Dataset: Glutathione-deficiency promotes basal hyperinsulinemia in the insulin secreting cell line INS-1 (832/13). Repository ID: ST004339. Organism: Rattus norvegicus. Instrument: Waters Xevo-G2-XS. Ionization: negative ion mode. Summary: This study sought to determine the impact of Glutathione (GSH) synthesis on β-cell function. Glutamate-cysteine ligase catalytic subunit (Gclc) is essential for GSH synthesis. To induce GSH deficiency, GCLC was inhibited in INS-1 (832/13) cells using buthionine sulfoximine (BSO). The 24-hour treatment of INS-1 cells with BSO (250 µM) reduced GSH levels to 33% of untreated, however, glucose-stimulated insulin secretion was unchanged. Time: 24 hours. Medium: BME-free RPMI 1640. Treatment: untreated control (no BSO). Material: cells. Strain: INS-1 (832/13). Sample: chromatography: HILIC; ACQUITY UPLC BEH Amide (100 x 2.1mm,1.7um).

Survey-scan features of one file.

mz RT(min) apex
948.671 0.73 2.6e5
241.073 0.73 1.4e5
974.691 0.73 1.2e5
976.703 0.73 1.2e5
249.080 0.73 1.1e5
922.655 0.73 9.9e4
852.577 0.73 5.4e5
900.674 0.73 3.7e5
874.657 0.73 3.5e5
854.592 0.73 2.7e5
902.686 0.73 2.3e5
720.492 0.73 2.1e5
928.703 0.73 2.1e5
878.595 0.73 1.1e5
872.639 0.73 1.0e5
876.579 0.73 9.5e4
764.524 0.74 3.0e6
788.529 0.74 2.5e6
762.512 0.74 2.5e6
766.540 0.74 2.5e6
748.529 0.74 2.3e6
722.514 0.74 1.3e6
792.555 0.74 1.2e6
738.509 0.74 1.0e6
776.544 0.74 9.2e5
791.551 0.74 8.3e5
826.564 0.74 6.9e5
736.495 0.74 6.3e5
802.562 0.74 5.7e5
760.495 0.74 5.5e5
804.574 0.74 3.7e5
744.552 0.74 3.6e5
740.523 0.74 3.4e5
786.512 0.74 3.3e5
830.592 0.74 2.6e5
828.575 0.74 2.6e5
770.570 0.74 2.3e5
850.566 0.74 2.1e5
800.549 0.74 1.6e5
814.557 0.74 1.4e5
752.530 0.74 9.7e4
716.524 0.74 7.6e5
840.577 0.74 7.6e5
816.573 0.74 7.5e5
742.542 0.74 7.2e5
866.592 0.74 5.3e5
818.585 0.74 5.1e5
714.509 0.74 3.8e5
844.606 0.74 2.7e5
868.606 0.74 2.6e5
842.589 0.74 2.6e5
864.579 0.74 2.3e5
688.495 0.74 1.9e5
838.560 0.74 1.2e5
892.611 0.74 1.1e5
712.495 0.74 1.1e5
890.596 0.74 1.0e5
325.183 0.84 2.1e5
157.122 0.89 4.5e5
283.263 0.91 2.1e5
900.673 0.95 1.0e5
143.108 0.96 2.6e6
309.205 0.96 2.9e5
874.658 0.96 1.4e5
255.232 1.06 2.3e5
296.080 1.09 2.0e5
134.046 1.09 7.5e5
78.917 1.15 1.3e5
80.916 1.16 1.7e5
194.012 1.21 1.3e5
122.974 1.30 1.5e5
255.232 1.33 1.8e5
166.049 1.44 2.5e5
136.006 1.52 3.6e5
163.018 1.52 2.0e5
134.046 1.61 4.4e5
296.080 1.61 9.8e4
255.232 1.62 1.7e5
235.121 1.75 1.1e5
509.286 1.79 1.7e5
235.077 2.10 1.1e5
276.065 2.11 1.7e5
866.592 2.22 2.4e5
792.556 2.22 2.4e5
852.577 2.22 1.6e5
794.570 2.22 1.3e5
868.605 2.22 1.6e5
854.591 2.22 1.0e5
864.574 2.22 1.0e5
748.524 2.23 1.6e5
746.511 2.23 1.0e5
840.577 2.24 3.9e5
826.561 2.24 2.3e5
766.540 2.24 4.2e5
722.509 2.24 1.7e5
770.570 2.26 1.8e5
842.588 2.26 1.2e5
768.551 2.26 1.1e5
844.606 2.26 2.3e5
788.531 2.26 1.8e5
830.592 2.26 1.5e5
764.523 2.27 2.4e5
802.561 2.27 2.3e5
816.577 2.28 3.3e5
742.540 2.29 2.5e5
762.512 2.29 1.9e5
818.591 2.29 3.7e5
744.554 2.29 2.9e5
804.574 2.29 2.4e5
738.507 2.30 1.1e5
790.555 2.31 5.1e5
716.522 2.31 3.3e5
776.545 2.31 2.9e5
262.084 2.33 2.1e5
235.077 2.34 2.0e5
118.041 2.38 1.9e5
134.046 2.51 1.9e6
288.101 2.54 2.3e5
192.066 2.62 1.1e5
311.095 2.66 1.9e5
312.099 2.66 3.7e5
509.286 2.73 1.8e5
578.301 2.74 2.3e5
508.339 2.75 4.7e5
528.305 2.75 2.3e5
558.328 2.75 6.7e5
436.282 2.76 1.6e5
556.316 2.77 7.1e5
506.324 2.77 6.4e5
554.303 2.80 1.6e5
504.308 2.81 1.6e5
883.534 2.82 6.2e5
885.549 2.82 5.1e5
881.520 2.82 9.5e4
530.301 2.83 1.1e6
480.308 2.84 1.1e6
528.291 2.84 2.2e5
524.278 2.84 2.0e5
857.521 2.85 3.2e5
500.279 2.86 3.7e5
162.042 2.87 1.1e6
478.292 2.88 3.0e5
198.953 2.94 1.5e5
452.278 2.95 1.4e5
508.339 2.97 1.2e5
558.327 2.97 1.5e5
556.315 2.98 1.8e5
506.324 2.98 1.5e5
258.918 3.00 9.8e4
530.301 3.02 2.9e5
480.308 3.02 2.8e5
258.922 3.07 1.0e5
139.985 3.09 1.9e6
141.980 3.09 1.4e5
885.549 3.15 4.7e5
883.534 3.15 3.3e5
857.521 3.17 2.4e5
288.101 3.19 3.9e5
258.918 3.20 9.9e4
298.070 3.24 1.3e5
231.076 3.32 9.6e4
352.131 3.33 1.1e5
267.073 3.34 1.3e5
130.888 3.36 1.0e5
448.305 3.39 9.6e5
240.190 3.41 1.5e5
314.208 3.44 3.3e5
152.002 3.45 3.5e6
166.017 3.45 8.8e5
289.151 3.45 3.3e5
288.146 3.45 2.1e5
153.999 3.45 2.0e5
153.003 3.45 1.9e5
196.028 3.45 1.3e5
329.093 3.46 3.3e5
245.060 3.46 2.8e5
443.256 3.46 1.3e5
279.101 3.46 1.1e5
258.918 3.47 2.5e5
164.071 3.52 1.1e5
208.061 3.53 8.5e5
252.156 3.54 8.7e5
190.037 3.54 8.4e5
251.152 3.54 4.1e5
241.118 3.54 9.3e4
187.040 3.61 1.4e5
212.074 3.67 5.9e5
245.060 3.77 2.4e5
619.288 3.80 9.6e4
526.165 3.94 4.5e5
164.072 3.98 3.2e6
147.044 3.98 5.6e5
203.082 4.02 1.8e6
367.104 4.04 1.2e5
130.088 4.09 3.0e6
134.046 4.20 1.3e5
283.163 4.22 9.7e4
637.240 4.25 2.3e5
214.049 4.25 2.6e5
552.150 4.25 1.3e5
